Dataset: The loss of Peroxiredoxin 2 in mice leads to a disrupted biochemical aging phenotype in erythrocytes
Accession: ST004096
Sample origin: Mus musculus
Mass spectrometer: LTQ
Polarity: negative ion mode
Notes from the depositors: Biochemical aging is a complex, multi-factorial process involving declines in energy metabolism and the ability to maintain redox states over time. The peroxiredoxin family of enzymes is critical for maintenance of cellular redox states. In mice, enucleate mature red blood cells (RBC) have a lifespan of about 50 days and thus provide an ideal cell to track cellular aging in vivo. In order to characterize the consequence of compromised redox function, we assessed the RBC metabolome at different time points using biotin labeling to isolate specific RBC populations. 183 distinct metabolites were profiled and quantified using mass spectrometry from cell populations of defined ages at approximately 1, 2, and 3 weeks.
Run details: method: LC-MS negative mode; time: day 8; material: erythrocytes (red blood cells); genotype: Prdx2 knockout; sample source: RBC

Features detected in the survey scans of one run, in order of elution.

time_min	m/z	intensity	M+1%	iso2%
5.65	851.8	4.9e3	-	-
5.65	628.3	4.1e3	-	-
5.65	211.2	1.0e4	-	-
5.65	109.1	1.0e4	-	-
5.65	232.1	9.2e3	-	-
5.65	932.4	8.5e3	-	-
5.65	138.2	7.9e3	-	-
5.65	424.4	7.7e3	-	-
5.65	265.3	4.5e3	-	-
5.65	262.2	4.0e3	-	-
5.66	886.1	1.3e4	-	-
5.66	890.1	9.7e3	-	-
5.66	371.0	9.5e3	-	-
5.66	666.9	7.5e3	-	-
5.66	597.9	5.8e3	-	-
5.66	192.3	5.5e3	-	-
5.66	904.6	5.1e3	-	-
5.66	918.6	4.6e3	-	-
5.66	626.3	2.8e3	-	-
5.67	420.3	1.1e4	-	-
5.67	222.2	9.3e3	-	-
5.67	421.0	8.8e3	-	-
5.67	475.3	8.0e3	-	-
5.67	223.3	7.6e3	-	-
5.67	197.2	7.1e3	-	-
5.67	288.3	6.2e3	-	-
5.67	226.2	5.6e3	-	-
5.67	478.6	5.0e3	-	-
5.67	689.3	4.5e3	-	-
5.67	624.6	6.1e3	-	-
5.67	823.3	4.6e3	-	-
5.67	289.3	3.0e3	-	-
5.67	449.4	2.9e3	-	-
5.68	526.3	1.1e4	-	-
5.68	315.3	8.2e3	-	-
5.68	889.3	5.6e3	-	-
5.68	433.4	5.0e3	-	-
5.68	451.3	4.7e3	-	-
5.68	607.1	4.2e3	-	-
5.68	376.3	4.0e3	-	-
5.68	711.0	3.0e3	-	-
5.68	158.3	1.2e4	-	-
5.68	883.3	8.8e3	-	-
5.68	667.9	3.8e3	-	-
5.68	268.4	3.8e3	-	-
5.68	704.9	3.2e3	69	-
5.68	412.5	2.9e3	-	-
5.69	392.4	1.2e4	-	-
5.69	512.7	6.4e3	-	-
5.69	375.1	5.0e3	-	-
5.69	826.4	3.6e3	-	-
5.69	682.8	3.3e3	-	-
5.69	552.7	3.2e3	-	-
5.69	273.0	2.8e3	-	-
5.70	242.4	9.4e3	-	-
5.70	442.6	7.3e3	-	-
5.70	391.2	6.6e3	-	-
5.70	530.0	6.4e3	-	-
5.70	507.7	6.3e3	-	-
5.70	498.8	5.8e3	-	-
5.70	378.6	4.7e3	-	-
5.70	210.1	4.6e3	-	-
5.70	291.2	4.5e3	-	-
5.70	371.3	4.4e3	-	-
5.70	245.2	4.1e3	-	-
5.70	725.4	2.0e3	-	-
5.71	795.4	9.8e3	-	-
5.71	667.3	8.2e3	-	-
5.71	805.7	7.9e3	-	-
5.71	527.5	7.6e3	-	-
5.71	847.8	5.7e3	-	-
5.71	513.6	5.5e3	-	-
5.71	421.4	5.4e3	-	-
5.71	863.2	5.1e3	-	-
5.71	187.2	1.1e4	-	-
5.71	418.4	7.9e3	-	-
5.71	448.5	7.4e3	-	-
5.71	392.0	7.3e3	-	-
5.71	722.8	6.9e3	-	-
5.71	666.2	6.5e3	-	-
5.71	845.3	6.4e3	-	-
5.71	788.8	6.1e3	-	-
5.71	465.7	5.0e3	-	-
5.71	625.2	4.7e3	-	-
5.71	234.3	4.1e3	-	-
5.71	389.4	4.1e3	-	-
5.71	170.2	3.7e3	-	-
5.71	501.3	3.6e3	-	-
5.71	549.4	1.7e3	-	-
5.72	464.5	6.8e3	-	-
5.72	521.6	6.6e3	-	-
5.72	619.6	5.9e3	-	-
5.72	748.5	5.8e3	-	-
5.72	458.1	5.3e3	-	-
5.72	534.6	4.9e3	-	-
5.72	504.5	3.9e3	-	-
5.72	582.4	3.8e3	-	-
5.72	693.5	3.8e3	-	-
5.72	204.2	2.7e3	-	-
5.73	369.4	9.1e3	-	-
